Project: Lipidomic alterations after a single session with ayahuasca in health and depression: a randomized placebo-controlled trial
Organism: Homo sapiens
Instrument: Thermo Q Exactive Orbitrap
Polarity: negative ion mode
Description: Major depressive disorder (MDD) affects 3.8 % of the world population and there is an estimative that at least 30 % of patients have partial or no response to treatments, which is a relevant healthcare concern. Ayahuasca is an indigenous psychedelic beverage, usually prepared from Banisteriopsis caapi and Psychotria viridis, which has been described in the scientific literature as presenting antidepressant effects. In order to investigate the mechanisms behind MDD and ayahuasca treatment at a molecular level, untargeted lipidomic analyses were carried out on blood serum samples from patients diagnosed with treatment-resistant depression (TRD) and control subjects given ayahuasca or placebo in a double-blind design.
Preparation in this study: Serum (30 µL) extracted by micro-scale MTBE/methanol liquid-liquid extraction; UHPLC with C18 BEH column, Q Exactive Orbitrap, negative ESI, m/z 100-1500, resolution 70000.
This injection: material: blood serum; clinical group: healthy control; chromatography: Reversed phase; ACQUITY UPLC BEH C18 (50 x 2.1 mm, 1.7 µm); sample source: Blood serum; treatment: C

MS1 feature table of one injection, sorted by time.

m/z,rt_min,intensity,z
433.020,13.39,2.5e5,-
510.918,13.39,2.2e5,-
227.165,13.39,2.1e5,-
403.270,13.39,2.1e5,-
412.950,13.39,2.1e5,-
704.008,13.39,1.8e5,-
173.957,13.40,2.8e5,-
560.989,13.40,2.6e5,-
217.020,13.40,2.4e5,-
623.976,13.40,2.4e5,-
672.936,13.41,4.4e5,-
590.939,13.41,3.7e5,-
206.980,13.41,3.0e5,-
516.952,13.41,2.7e5,-
188.972,13.41,2.6e5,-
510.967,13.41,2.6e5,-
785.008,13.41,2.3e5,-
546.019,13.41,2.1e5,-
307.095,13.41,1.9e5,-
389.291,13.41,1.9e5,-
213.114,13.41,1.8e5,-
172.142,13.41,1.7e5,-
607.990,13.41,1.5e5,-
509.005,13.43,4.5e5,-
650.951,13.43,4.1e5,-
754.937,13.43,4.0e5,-
427.002,13.43,3.7e5,-
610.995,13.43,3.0e5,-
189.007,13.43,3.0e5,-
738.960,13.43,2.9e5,-
351.016,13.43,2.8e5,-
478.230,13.43,2.0e5,-
732.945,13.44,3.3e5,-
552.970,13.44,3.1e5,-
157.036,13.44,2.6e5,-
353.137,13.44,2.2e5,-
584.991,13.44,1.8e5,-
461.006,13.44,1.7e5,-
848.879,13.44,1.6e5,-
434.948,13.45,4.3e5,-
518.966,13.45,3.7e5,-
336.966,13.45,3.5e5,-
498.967,13.45,2.8e5,-
763.013,13.45,2.8e5,-
363.008,13.45,2.7e5,-
617.959,13.45,2.6e5,-
832.913,13.45,2.5e5,-
502.988,13.45,2.5e5,-
535.956,13.45,2.3e5,-
255.949,13.45,1.8e5,-
156.001,13.45,1.7e5,-
449.098,13.45,1.4e5,-
428.915,13.46,4.5e5,-
830.921,13.46,2.9e5,-
814.944,13.46,2.9e5,-
256.946,13.46,2.4e5,-
502.028,13.46,2.2e5,-
264.161,13.46,2.2e5,-
340.987,13.46,2.2e5,-
836.940,13.46,2.1e5,-
171.020,13.46,1.2e5,-
472.969,13.47,4.0e5,-
536.974,13.47,3.6e5,-
580.969,13.47,3.6e5,-
636.975,13.47,3.3e5,-
189.980,13.47,3.2e5,-
425.040,13.47,2.3e5,-
327.181,13.47,2.0e5,-
492.960,13.47,1.9e5,-
748.919,13.49,3.4e5,-
221.999,13.49,3.3e5,-
508.937,13.49,2.6e5,-
367.153,13.49,2.3e5,-
630.958,13.49,1.9e5,-
344.039,13.50,4.0e5,-
618.977,13.50,4.0e5,-
219.999,13.50,3.2e5,-
860.993,13.50,2.1e5,-
473.276,13.50,2.1e5,-
503.024,13.50,2.0e5,-
224.993,13.51,3.8e5,-
359.171,13.51,2.9e5,-
494.225,13.51,2.8e5,-
345.035,13.51,2.5e5,-
492.245,13.51,2.5e5,-
259.155,13.51,2.4e5,-
552.266,13.51,2.2e5,-
450.198,13.51,2.0e5,-
194.928,13.51,1.9e5,-
447.224,13.51,1.8e5,-
459.260,13.51,1.8e5,-
550.251,13.51,1.6e5,-
459.001,13.52,4.4e5,-
141.011,13.52,3.0e5,-
389.218,13.52,2.0e5,-
146.025,13.52,1.3e5,-
203.983,13.54,4.0e5,-
515.300,13.54,3.6e5,1
174.992,13.54,3.4e5,-
542.992,13.54,2.8e5,-
509.253,13.54,2.4e5,-
117.056,13.54,2.2e5,-
469.221,13.54,2.0e5,-
365.137,13.54,2.0e5,-
411.179,13.54,2.0e5,-
333.156,13.54,1.8e5,-
660.554,13.55,3.9e5,-
661.547,13.55,3.5e5,-
376.987,13.55,3.1e5,-
643.554,13.55,3.1e5,-
371.208,13.55,2.8e5,-
683.594,13.55,2.6e5,-
343.176,13.55,2.1e5,-
407.185,13.55,2.0e5,-
525.247,13.55,2.0e5,-
539.345,13.55,1.7e5,-
819.594,13.55,1.7e5,-
534.256,13.55,1.6e5,-
264.946,13.56,3.9e5,-
423.179,13.56,2.9e5,-
312.172,13.56,2.8e5,-
234.976,13.56,2.6e5,-
594.313,13.56,2.3e5,-
387.202,13.56,2.3e5,-
227.093,13.56,1.9e5,-
567.294,13.56,1.8e5,-
296.065,13.56,1.8e5,-
429.249,13.56,1.8e5,-
531.317,13.56,1.7e5,-
433.245,13.56,1.6e5,-
538.287,13.56,1.5e5,-
275.150,13.56,1.4e5,-
183.033,13.56,1.2e5,-
670.574,13.57,4.3e5,1
217.020,13.57,2.6e5,-
753.567,13.57,2.5e5,-
317.197,13.57,2.2e5,-
187.134,13.57,2.1e5,-
451.211,13.57,2.0e5,-
213.016,13.57,2.0e5,-
536.271,13.57,1.9e5,-
496.240,13.57,1.8e5,-
467.205,13.57,1.7e5,-
510.255,13.57,1.6e5,-
403.197,13.57,1.6e5,-
359.208,13.57,1.3e5,-
385.223,13.57,1.2e5,-
285.135,13.57,1.0e5,-
522.255,13.58,2.6e5,-
508.240,13.58,2.5e5,-
452.214,13.58,1.7e5,-
212.129,13.58,1.3e5,-
209.969,13.58,1.2e5,-
287.114,13.60,1.6e5,-
403.234,13.60,1.5e5,-
871.691,13.60,1.5e5,-
403.270,13.60,1.2e5,-
389.077,13.61,2.3e5,-
489.270,13.61,1.7e5,-
493.339,13.61,1.7e5,-
531.282,13.61,1.2e5,-
373.223,13.61,1.2e5,-
224.023,13.61,1.1e5,-
415.198,13.61,1.0e5,-
409.163,13.62,2.0e5,-
457.281,13.62,1.3e5,-
125.900,13.63,2.7e5,-
216.986,13.63,2.4e5,-
357.192,13.63,1.9e5,-
757.999,13.63,1.3e5,-
543.283,13.63,1.2e5,-
385.187,13.63,1.1e5,-
217.021,13.64,2.4e5,-
361.187,13.64,1.6e5,-
459.260,13.64,1.4e5,-
391.198,13.64,1.3e5,-
503.286,13.64,1.2e5,-
502.988,13.64,9.5e4,-
136.863,13.66,3.7e5,-
763.013,13.66,1.6e5,-
682.972,13.66,1.6e5,-
417.250,13.66,1.5e5,-
433.208,13.66,1.3e5,-
126.987,13.66,1.2e5,-
752.571,13.67,3.3e5,-
777.616,13.67,2.5e5,-
140.973,13.67,1.5e5,-
141.062,13.67,1.5e5,-
341.197,13.67,1.1e5,-
217.023,13.67,1.1e5,-
225.150,13.67,8.8e4,-
141.023,13.68,3.6e5,-
375.166,13.68,1.3e5,-
541.004,13.68,1.2e5,-
275.150,13.68,8.1e4,-
221.067,13.69,2.8e5,-
457.245,13.69,1.2e5,-
139.076,13.69,1.1e5,-
636.975,13.71,1.9e5,-
510.329,13.71,1.7e5,-
